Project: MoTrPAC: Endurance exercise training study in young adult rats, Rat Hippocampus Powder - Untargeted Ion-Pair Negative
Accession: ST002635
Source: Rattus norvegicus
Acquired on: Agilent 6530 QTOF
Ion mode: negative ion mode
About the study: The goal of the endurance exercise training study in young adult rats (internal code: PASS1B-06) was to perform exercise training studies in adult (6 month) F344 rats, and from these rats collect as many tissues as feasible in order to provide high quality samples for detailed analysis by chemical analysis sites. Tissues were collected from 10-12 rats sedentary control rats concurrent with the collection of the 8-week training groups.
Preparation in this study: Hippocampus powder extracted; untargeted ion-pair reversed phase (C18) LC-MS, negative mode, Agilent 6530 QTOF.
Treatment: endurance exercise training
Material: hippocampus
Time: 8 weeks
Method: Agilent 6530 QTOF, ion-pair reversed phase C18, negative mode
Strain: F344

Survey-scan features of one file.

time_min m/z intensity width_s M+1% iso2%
7.03 1127.084 1.0e3 5 - -
7.03 925.073 1.0e3 8 - -
7.03 752.087 9.9e2 7 - -
7.05 229.012 4.8e3 16 - -
7.05 692.053 1.8e3 6 - -
7.05 889.075 1.7e3 12 - -
7.05 560.008 1.5e3 12 - -
7.05 790.027 1.5e3 5 - -
7.05 805.980 1.5e3 10 - -
7.05 448.017 1.1e3 10 - -
7.06 110.986 3.3e3 8 - -
7.06 550.111 3.0e3 5 34 -
7.06 1040.039 2.0e3 57 - -
7.06 486.047 1.6e3 9 - -
7.06 1037.934 1.2e3 18 - -
7.08 572.095 1.3e3 5 - -
7.08 362.988 1.1e3 10 - -
7.08 474.977 1.1e3 9 - -
7.08 341.006 1.0e3 12 - -
7.08 378.937 1.0e3 9 - -
7.10 496.962 1.2e3 7 - -
7.10 454.961 9.9e2 5 - -
7.11 672.261 2.1e3 7 - -
7.13 347.103 3.2e3 6 - -
7.13 991.168 2.0e3 5 46 -
7.13 686.159 1.1e3 10 - -
7.13 577.122 1.0e3 4 - -
7.15 1010.213 3.6e3 6 33 -
7.15 914.103 2.9e3 7 42 -
7.15 1086.138 1.9e3 8 43 -
7.15 930.060 1.9e3 7 - -
7.15 178.885 1.9e3 17 - -
7.15 916.039 1.8e3 6 - -
7.15 990.073 1.1e3 5 - -
7.16 963.158 4.9e3 7 35 -
7.16 906.137 3.4e3 9 34 -
7.16 328.938 2.6e3 7 - -
7.16 856.100 2.5e3 9 - -
7.16 783.063 2.1e3 10 - -
7.16 908.075 1.8e3 5 - -
7.16 832.099 1.6e3 10 - -
7.16 812.044 1.2e3 8 - -
7.16 696.012 1.2e3 9 - -
7.16 178.018 1.1e3 6 - -
7.18 700.075 2.2e3 11 34 -
7.18 894.051 1.9e3 8 48 -
7.18 820.092 1.6e3 11 - -
7.18 880.036 1.0e3 11 - -
7.18 319.045 9.9e2 9 - -
7.20 638.024 3.8e3 10 31 -
7.20 1012.631 3.4e3 7 75 -
7.20 982.152 2.6e3 9 42 -
7.20 468.130 2.4e3 10 - -
7.20 652.047 2.2e3 7 - -
7.20 663.607 1.1e3 6 - -
7.20 1061.615 1.1e3 6 72 -
7.21 576.032 4.5e3 9 - -
7.21 601.078 3.7e3 6 - -
7.21 809.155 1.5e3 9 - -
7.21 655.995 1.4e3 8 - -
7.21 766.086 1.2e3 9 - -
7.21 864.124 1.2e3 8 - -
7.21 842.074 1.0e3 8 - -
7.23 698.078 4.4e3 9 35 -
7.23 1015.640 3.2e3 8 92 -
7.23 1006.151 2.5e3 8 - -
7.23 818.059 2.3e3 9 - -
7.23 578.027 2.1e3 10 - -
7.23 954.616 2.0e3 8 98 -
7.23 726.042 2.0e3 10 - -
7.23 1064.626 2.0e3 8 51 -
7.23 722.057 1.7e3 10 - -
7.23 408.013 1.7e3 8 - -
7.23 951.607 1.3e3 6 - -
7.23 1023.621 1.2e3 7 116 -
7.23 962.597 1.2e3 5 - -
7.23 772.100 1.1e3 7 - -
7.23 943.625 1.1e3 5 - -
7.23 559.032 9.9e2 6 - -
7.25 720.057 4.8e3 10 - -
7.25 952.141 3.9e3 9 - -
7.25 116.929 3.0e3 5 - -
7.25 802.034 1.4e3 8 - -
7.25 804.046 1.3e3 6 - -
7.25 973.587 1.2e3 7 - -
7.25 146.047 1.2e3 7 - -
7.25 826.108 1.2e3 8 - -
7.25 660.012 1.1e3 8 - -
7.25 902.094 1.1e3 12 - -
7.28 508.109 1.7e3 7 - -
7.28 974.125 1.5e3 8 - -
7.28 823.631 1.2e3 6 - -
7.30 61.989 2.9e3 17 - -
7.30 259.023 2.9e3 12 - -
7.30 603.049 2.7e3 6 - -
7.30 953.144 1.6e3 8 - -
7.30 1015.163 1.3e3 8 - -
7.30 714.096 1.3e3 8 - -
7.31 322.045 3.1e3 13 - -
7.31 566.108 1.8e3 8 - -
